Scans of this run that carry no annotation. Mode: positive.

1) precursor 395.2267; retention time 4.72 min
strong (>30%): 393.2968 89.0615 188.1021
medium (5-30%): 166.0857 384.2393 199.1218 283.1768 155.1017 378.8244 229.9239

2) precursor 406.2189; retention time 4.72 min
strong (>30%): 406.2193
medium (5-30%): 403.7094 391.1913 331.0044 404.2101 133.0886 154.0948 404.7133 166.0930 355.9473

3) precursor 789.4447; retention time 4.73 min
strong (>30%): 789.4440
medium (5-30%): 405.9052 654.9784 656.7612 771.6353 184.9468 736.4382 394.2112 397.8554 417.0853

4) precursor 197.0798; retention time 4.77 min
strong (>30%): 197.0791
medium (5-30%): 139.0779 139.1165 119.9752 162.9881 131.0042 138.9499 152.9672 153.9480 174.9657

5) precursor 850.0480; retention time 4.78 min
strong (>30%): 808.0002
medium (5-30%): 850.0395 809.0109 248.9162 655.9725 227.9320 299.9271 164.9625 418.3960 269.9370

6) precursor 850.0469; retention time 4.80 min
strong (>30%): 807.9979
medium (5-30%): 850.0508 809.0073 360.9330 167.9404 444.8481 275.9903 549.9915 247.9080 243.9385

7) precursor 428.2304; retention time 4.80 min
strong (>30%): 428.2299 425.7255
medium (5-30%): 89.0654 219.1229 426.7144 258.9546 182.9742 312.9476 350.7234 241.0087

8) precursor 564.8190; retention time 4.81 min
strong (>30%): 89.0620 556.3097 133.0880 177.1143 556.8242 437.2434 545.3218 305.1590 199.1042 542.7765

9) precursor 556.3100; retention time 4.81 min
strong (>30%): 89.0613 133.0869
medium (5-30%): 162.0898 263.8932 303.9906 80.0558 217.1004 490.4583 539.5103 304.8064

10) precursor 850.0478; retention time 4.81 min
strong (>30%): 807.9977
medium (5-30%): 850.0444 245.9405 809.0048 175.9900 675.9899 359.9485 794.0025 602.4703 308.9636

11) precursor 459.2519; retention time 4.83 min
strong (>30%): 89.0617 230.1149
medium (5-30%): 349.1824 219.1266 243.1255 252.1333 208.0452 99.0442 134.0918 242.9778

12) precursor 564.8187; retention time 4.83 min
strong (>30%): 133.0866 349.1808 89.0611 437.2394 177.1114
medium (5-30%): 556.8082 157.0869 287.1696 221.1506 220.1242

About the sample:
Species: Mus musculus
Instrument: maXis 4G
Study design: Plasma from portal vein and peripheral blood of germ-free and specific-pathogen-free mice was profiled to see how the gut microbiota shapes circulating metabolites such as bile acids. Each sample was run undiluted and at 10x dilution.
Run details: material: peripheral blood plasma; setting: germ-free; extract: methanol; dose: 10x dilution
Dataset: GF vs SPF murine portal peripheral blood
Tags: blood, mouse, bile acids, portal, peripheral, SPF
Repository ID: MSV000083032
